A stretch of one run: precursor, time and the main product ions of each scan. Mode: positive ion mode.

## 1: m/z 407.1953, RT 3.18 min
349.181  100, 391.119  24, 301.094  14, 350.184  13, 86.095  11, 305.152  9, 120.078  8, 136.070  8, 216.011  7

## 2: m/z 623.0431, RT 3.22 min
540.005  100, 477.989  41, 558.014  26, 393.969  17, 455.984  17, 475.993  16, 415.973  16, 541.013  12, 331.950  10, 289.942  9, 351.958  6, 457.978  6, 413.976  6, 353.953  5

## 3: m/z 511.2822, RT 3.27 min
266.030  100, 361.055  87, 421.057  87, 116.070  83

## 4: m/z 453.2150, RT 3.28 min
451.211  100, 393.211  13, 136.074  10, 453.212  5

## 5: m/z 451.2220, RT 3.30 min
393.210  100, 394.216  14, 84.046  6, 236.031  5

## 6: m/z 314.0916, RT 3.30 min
148.039  100, 166.049  34, 120.043  28, 238.036  13, 202.015  10, 149.042  9, 220.026  7, 204.038  6, 86.096  6, 266.038  6, 164.024  6, 136.038  5

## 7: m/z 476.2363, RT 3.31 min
221.079  100, 473.205  27, 222.083  13, 474.196  13, 72.080  12, 177.053  11, 145.028  6, 239.104  6

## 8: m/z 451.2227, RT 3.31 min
393.209  100, 394.210  22, 84.080  12, 307.079  10, 178.101  10, 355.895  8, 193.090  8, 129.098  8, 331.029  8, 318.892  8, 102.057  7, 161.008  7, 164.065  7

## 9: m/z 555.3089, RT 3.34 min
224.895  100, 398.027  100

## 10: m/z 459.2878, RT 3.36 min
89.059  100, 133.085  39, 90.061  14, 215.137  10, 134.090  9, 177.112  8, 136.071  7, 86.096  6, 296.049  6, 307.045  5, 217.139  5, 291.132  5

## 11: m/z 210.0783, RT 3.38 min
108.044  100, 80.049  65, 136.038  59, 192.064  10, 92.050  7

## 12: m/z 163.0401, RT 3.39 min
108.043  100, 80.049  69, 136.073  17, 56.964  14, 72.935  9, 106.075  8

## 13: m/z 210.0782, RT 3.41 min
108.043  100, 136.038  59, 80.049  57, 192.066  7, 92.048  7, 84.960  6, 109.046  5, 110.058  4, 81.051  4

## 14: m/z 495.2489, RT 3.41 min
437.237  100, 124.038  98, 373.102  58, 106.027  32, 438.240  25, 250.076  11, 439.234  10, 125.042  9, 120.081  8, 388.027  7, 374.104  7, 239.091  6, 440.235  6, 240.049  6

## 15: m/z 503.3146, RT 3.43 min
89.059  100, 133.084  56, 177.111  31, 87.043  8, 90.062  8, 135.087  5, 221.138  5, 178.117  4

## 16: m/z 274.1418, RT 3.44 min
131.127  100, 272.132  83, 265.081  77, 111.040  69, 219.077  66, 146.018  63, 234.075  60, 263.067  58, 119.002  56, 145.017  56, 169.928  53, 177.048  52, 207.054  52, 189.044  51

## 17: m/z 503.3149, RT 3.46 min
89.059  100, 133.085  60, 177.111  13, 221.137  8, 131.070  8, 134.088  6, 87.042  4

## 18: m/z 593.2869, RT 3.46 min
525.285  100, 526.288  22, 527.285  10, 547.274  7, 89.060  6, 368.021  6, 547.403  5

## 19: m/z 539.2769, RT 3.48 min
481.257  100, 482.277  21, 250.150  15, 391.314  13

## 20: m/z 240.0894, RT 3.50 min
162.053  100, 135.030  68, 106.064  48, 134.059  47, 79.042  29, 107.036  16, 91.052  14, 105.069  14, 180.065  13, 163.053  13, 153.041  10, 136.030  9, 80.050  7, 84.959  7

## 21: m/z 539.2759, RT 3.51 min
481.258  100, 537.239  37, 239.093  30

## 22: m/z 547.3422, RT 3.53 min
89.059  100, 133.084  74, 177.111  15, 87.043  9, 134.090  5, 90.063  5, 221.136  4, 131.069  4

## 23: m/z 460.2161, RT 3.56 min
299.102  100, 317.113  65, 300.107  13, 318.117  9, 281.090  7

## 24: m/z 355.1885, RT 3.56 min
337.082  100, 319.072  51, 352.172  23, 338.080  20, 352.681  19, 320.074  16, 311.090  13, 116.067  12

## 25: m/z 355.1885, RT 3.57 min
319.069  100, 337.079  97, 338.083  37, 353.191  37, 352.675  36, 70.065  36, 320.081  34, 175.024  33, 288.926  31, 292.132  31, 277.118  31, 244.080  29, 189.033  28

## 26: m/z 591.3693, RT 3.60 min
89.059  100, 133.084  83, 177.111  23, 87.045  11, 134.090  10, 90.063  9, 131.067  7, 135.099  5, 175.100  4, 178.115  4, 221.140  4

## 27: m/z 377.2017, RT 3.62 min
374.687  100, 312.904  30, 215.054  14, 375.694  14, 221.127  13, 224.935  13, 307.133  13, 213.108  13, 120.080  13, 374.180  12

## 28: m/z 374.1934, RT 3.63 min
374.189  100, 352.170  17, 297.989  10, 201.121  7, 149.010  7, 352.676  7, 89.060  6, 104.051  6, 311.098  6, 58.961  5, 242.106  5, 258.883  5, 354.122  5, 112.086  5

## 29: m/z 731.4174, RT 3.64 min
644.015  100, 622.034  78, 727.897  41

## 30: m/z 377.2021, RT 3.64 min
377.197  100, 375.196  25, 374.689  22, 233.869  12, 120.082  12, 227.068  10, 100.989  10, 294.897  9, 374.184  9, 292.912  9

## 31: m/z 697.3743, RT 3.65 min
622.038  100, 503.176  90, 207.110  83

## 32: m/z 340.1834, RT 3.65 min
337.668  100, 338.172  72, 130.060  53, 159.091  43, 188.032  37, 116.070  32, 294.138  31, 286.137  30, 277.092  30, 254.940  29, 144.078  27, 207.053  27, 164.069  26, 132.077  25

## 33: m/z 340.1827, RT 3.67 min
337.667  100, 278.100  60, 338.173  56, 156.073  47, 164.075  42, 132.080  40, 208.029  39, 265.928  38, 271.131  34, 293.145  32

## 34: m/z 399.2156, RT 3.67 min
396.701  100, 396.199  86, 397.200  57, 130.999  24, 347.003  22, 233.064  21, 229.155  18, 374.685  15, 133.970  15, 189.044  14, 277.099  14

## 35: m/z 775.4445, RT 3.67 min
622.043  100, 644.016  68

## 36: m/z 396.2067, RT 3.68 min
374.186  100, 89.058  39, 360.173  32, 308.147  21, 299.149  20, 297.953  20, 349.183  20, 277.871  19, 374.694  18, 352.689  17

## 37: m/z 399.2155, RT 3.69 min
396.705  100, 396.199  73, 397.201  66, 228.062  27, 115.956  25, 255.116  24, 112.991  22, 165.100  21, 89.060  18, 131.001  18, 133.086  17, 303.990  17, 207.054  16, 273.211  15

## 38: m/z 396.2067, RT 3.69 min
374.186  100, 277.129  55, 211.086  51, 131.001  47, 115.960  46, 133.084  45, 257.093  42, 381.110  37, 255.716  37

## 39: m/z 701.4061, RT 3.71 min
644.018  100, 698.356  79

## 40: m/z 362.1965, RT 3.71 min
359.678  100, 337.171  45, 359.181  40, 360.181  40, 269.036  39, 359.715  38, 292.907  37, 324.069  36, 89.058  34, 342.077  34, 166.078  34, 271.171  33, 90.980  31

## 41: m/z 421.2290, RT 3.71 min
418.714  100, 418.211  84, 419.216  45, 419.715  18, 131.001  14, 85.027  10, 371.159  10, 351.133  9, 396.709  9, 177.110  8, 212.062  8, 359.157  8, 220.936  7, 89.059  7

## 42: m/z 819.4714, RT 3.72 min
816.360  100, 134.089  89, 678.308  77, 178.110  72

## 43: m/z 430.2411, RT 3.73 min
273.121  100, 255.111  27, 274.123  19, 251.079  5, 126.088  5, 180.102  5, 136.037  5, 256.114  5, 213.102  5, 261.117  5, 110.103  4, 231.979  4, 83.085  4

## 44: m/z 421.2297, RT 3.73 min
418.712  100, 418.214  73, 419.207  26, 419.718  20, 396.709  19, 396.200  17, 262.132  16, 131.000  16, 389.079  15, 388.052  13, 299.141  12, 343.667  11, 394.208  10, 157.130  10

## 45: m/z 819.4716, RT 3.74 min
622.030  100, 222.143  95, 640.240  84, 677.906  78

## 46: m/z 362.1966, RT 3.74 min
359.682  100, 338.911  83, 320.891  75, 360.187  70, 302.886  61, 224.935  57, 360.100  57, 299.118  55, 199.092  50, 173.023  47, 238.091  47, 340.899  47, 180.095  46

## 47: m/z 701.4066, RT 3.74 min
644.010  100, 698.373  27, 84.082  20

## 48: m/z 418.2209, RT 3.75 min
418.215  100, 416.215  15, 273.119  12, 396.203  11, 259.145  11, 373.893  9, 207.055  8, 365.692  8, 274.120  7, 137.057  7, 126.088  7, 310.107  6, 272.171  6, 368.172  6

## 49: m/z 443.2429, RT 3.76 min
440.729  100, 440.223  92, 441.229  23, 89.060  15, 133.089  10, 418.724  10, 396.201  10, 405.205  9, 180.100  8, 418.211  7, 393.204  6, 405.104  5, 441.126  5, 437.229  5

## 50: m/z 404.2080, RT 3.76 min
401.695  100, 103.036  55, 195.066  51, 402.175  48, 357.060  45, 320.894  44, 360.387  43, 117.957  41, 273.089  41

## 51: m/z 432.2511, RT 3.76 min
273.122  100, 89.059  25, 393.206  19, 274.125  18, 133.084  17, 349.180  17, 305.156  12, 405.208  11, 361.180  10, 261.128  10, 216.121  9, 177.111  8, 317.160  8, 430.234  6

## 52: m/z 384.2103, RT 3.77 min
381.695  100, 382.196  94, 233.993  77, 381.188  67, 168.104  66

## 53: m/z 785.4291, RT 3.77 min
785.418  100, 460.200  6, 441.493  6, 80.947  5, 685.337  5

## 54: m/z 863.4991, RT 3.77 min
241.064  100

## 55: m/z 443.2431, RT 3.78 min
440.227  100, 440.728  53, 441.226  19, 89.059  9, 441.726  7, 289.124  6, 393.199  5, 405.211  5, 319.137  5, 418.211  5, 261.134  5, 189.115  5, 441.277  5, 384.196  4

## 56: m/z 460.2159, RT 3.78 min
317.111  100, 299.102  98, 300.103  22, 318.114  21, 281.089  7, 126.090  7

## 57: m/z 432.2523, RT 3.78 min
273.122  100, 274.125  15, 393.209  8, 133.084  6, 89.058  6, 216.120  5, 305.157  5, 255.111  5, 405.206  4

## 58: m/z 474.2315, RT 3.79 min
299.101  100, 317.111  99, 300.104  21, 318.117  13, 281.091  7, 126.090  6

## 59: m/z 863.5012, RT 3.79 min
181.022  100, 316.997  72, 735.244  70

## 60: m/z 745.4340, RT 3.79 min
742.345  100, 70.065  91

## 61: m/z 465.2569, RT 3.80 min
462.238  100, 462.741  64, 463.237  18, 319.121  15, 440.221  10, 446.331  5, 370.881  5, 318.106  5, 405.212  5, 437.230  4, 173.100  4, 225.074  4, 463.750  4, 89.060  4

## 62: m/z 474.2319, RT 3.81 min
299.101  100, 317.111  86, 300.105  19, 318.116  19, 281.091  9, 126.089  6

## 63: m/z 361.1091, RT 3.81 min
162.053  100, 180.064  50, 134.059  13, 163.056  12, 106.065  10, 181.068  5, 135.030  4

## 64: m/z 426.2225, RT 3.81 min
273.121  100, 120.077  35, 90.976  23, 388.057  19, 263.102  17

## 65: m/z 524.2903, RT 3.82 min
521.265  100, 522.775  52, 522.277  44, 351.103  43, 272.160  41, 469.188  40, 282.917  35, 491.105  35, 204.061  34, 401.007  34, 432.093  33, 430.966  33, 504.181  32

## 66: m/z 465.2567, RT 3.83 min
462.240  100, 462.740  47, 463.237  26, 448.077  8, 254.088  7, 89.059  6, 393.208  6, 446.330  6, 321.153  5, 260.088  5, 368.883  5, 463.746  5, 279.099  5, 439.045  5

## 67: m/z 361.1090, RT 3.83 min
162.053  100, 180.064  30, 134.056  10, 106.065  9, 163.057  8, 181.068  4

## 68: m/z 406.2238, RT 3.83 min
392.089  100, 406.218  91, 374.075  33, 403.706  10, 375.078  9, 403.211  8, 390.076  7, 296.026  6, 301.059  6, 210.114  5, 365.044  5, 344.033  5

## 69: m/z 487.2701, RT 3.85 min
484.253  100, 484.753  89, 485.257  22, 485.757  17, 393.207  14, 89.058  9

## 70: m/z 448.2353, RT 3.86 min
445.217  100, 359.241  61, 180.101  61, 105.067  60, 181.101  53, 445.721  51, 151.070  43, 216.068  41, 167.091  40, 245.128  40, 141.100  39, 130.085  39, 224.088  38

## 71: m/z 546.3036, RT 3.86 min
412.136  100, 543.278  90, 217.114  87, 478.033  79, 89.060  78, 133.086  70, 229.153  67, 187.106  66, 399.017  66, 131.069  63

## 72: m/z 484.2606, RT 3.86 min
484.255  100, 89.060  9, 133.086  7, 448.224  7, 177.112  5, 449.237  5, 437.230  5, 448.728  4, 482.270  4, 481.220  4, 317.105  4, 393.204  4, 349.172  4, 144.074  3

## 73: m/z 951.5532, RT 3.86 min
951.540  100, 646.215  5, 126.093  4, 796.216  4

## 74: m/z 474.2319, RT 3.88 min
299.102  100, 317.112  68, 300.105  17, 318.115  13, 281.092  8, 126.090  4

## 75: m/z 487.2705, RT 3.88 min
484.250  100, 484.757  70, 133.086  45, 89.058  14, 101.061  12, 485.248  12, 206.118  10, 177.109  9, 387.207  9, 481.255  9

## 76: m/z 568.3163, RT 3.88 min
565.295  100, 565.800  74, 566.299  65, 566.195  38, 187.111  29, 229.133  28, 413.195  25

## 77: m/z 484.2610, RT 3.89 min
89.060  100, 133.086  98, 134.090  42, 177.109  23, 195.126  20, 362.693  19, 361.103  18, 68.050  17

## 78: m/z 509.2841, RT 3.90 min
506.269  100, 506.769  90, 133.086  18, 89.061  17, 507.259  17, 229.158  11

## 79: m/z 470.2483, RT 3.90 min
317.112  100, 450.130  26, 468.143  25, 299.106  20, 467.229  12, 432.115  11, 468.236  6, 451.137  6, 315.101  5, 433.121  5, 133.081  5, 347.170  5, 259.032  4, 406.906  4

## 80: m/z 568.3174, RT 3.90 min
133.084  100, 89.058  80, 565.299  34, 221.141  24, 131.068  21, 565.804  17, 287.142  16, 205.925  15, 177.109  15, 243.122  15, 448.372  14, 566.256  14, 261.127  14

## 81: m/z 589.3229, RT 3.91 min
587.320  100, 586.304  73, 587.809  42, 86.095  23, 133.085  20, 239.143  19, 586.250  16, 587.254  16, 131.069  14, 283.176  12, 177.107  11, 568.299  11, 586.812  11

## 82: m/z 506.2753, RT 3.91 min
470.242  100, 89.059  39, 488.342  37, 133.084  35, 245.135  35, 120.080  33, 437.233  31, 493.793  30, 180.098  28, 275.147  28, 492.098  27, 489.516  26, 279.137  25

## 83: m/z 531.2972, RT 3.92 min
528.282  100, 528.781  56, 529.292  20, 393.205  17, 133.082  15, 217.105  13, 493.261  9, 384.784  9, 253.153  8, 403.417  8

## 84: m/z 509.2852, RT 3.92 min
133.085  100, 89.059  98, 506.764  33, 506.286  28, 507.270  23, 177.109  21, 489.337  19, 221.132  18, 145.081  17, 134.089  14, 131.071  13, 326.142  12, 327.197  11, 173.080  10

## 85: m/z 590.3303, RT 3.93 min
587.312  100, 587.811  43, 133.084  42, 586.816  33, 569.282  24, 588.194  23, 588.268  23

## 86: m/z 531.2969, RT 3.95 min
528.277  100, 528.782  34, 210.115  12, 529.199  10, 528.204  9, 133.086  9, 89.058  8, 471.118  8, 132.097  8, 305.149  8, 177.107  7, 422.989  7

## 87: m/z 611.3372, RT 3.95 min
608.316  100, 608.816  75, 609.323  71, 133.085  35, 89.060  24, 177.112  21, 481.269  13, 285.059  12, 569.015  12

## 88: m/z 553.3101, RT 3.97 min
550.292  100, 550.791  47, 133.086  29, 551.292  28, 551.156  22, 551.795  19, 313.190  14, 550.215  14, 518.457  13, 462.083  12, 89.059  12, 305.149  12, 345.264  12, 533.178  11

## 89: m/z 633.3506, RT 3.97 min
631.334  100, 630.833  78, 630.322  77, 631.843  36, 133.085  23, 181.083  14, 622.047  13, 177.113  11, 439.231  11, 355.139  10, 631.214  10

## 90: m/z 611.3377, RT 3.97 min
89.060  100, 133.085  96, 608.322  95, 177.109  66, 155.070  60, 609.331  57, 287.145  53, 239.152  49, 608.810  46, 371.230  36, 498.411  36, 609.836  33, 489.203  31, 590.149  30

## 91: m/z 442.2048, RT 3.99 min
406.174  100, 424.186  67, 407.172  37, 285.087  35, 425.189  17, 388.161  16, 303.093  15, 286.093  13, 299.100  11, 225.062  10, 138.089  10, 380.170  10, 245.094  9, 426.203  8

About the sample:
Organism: Homo sapiens
Mass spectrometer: maXis
Study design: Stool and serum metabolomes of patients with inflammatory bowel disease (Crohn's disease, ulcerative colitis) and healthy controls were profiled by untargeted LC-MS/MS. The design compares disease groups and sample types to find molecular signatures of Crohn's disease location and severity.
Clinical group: ulcerative colitis
Material: feces
Title: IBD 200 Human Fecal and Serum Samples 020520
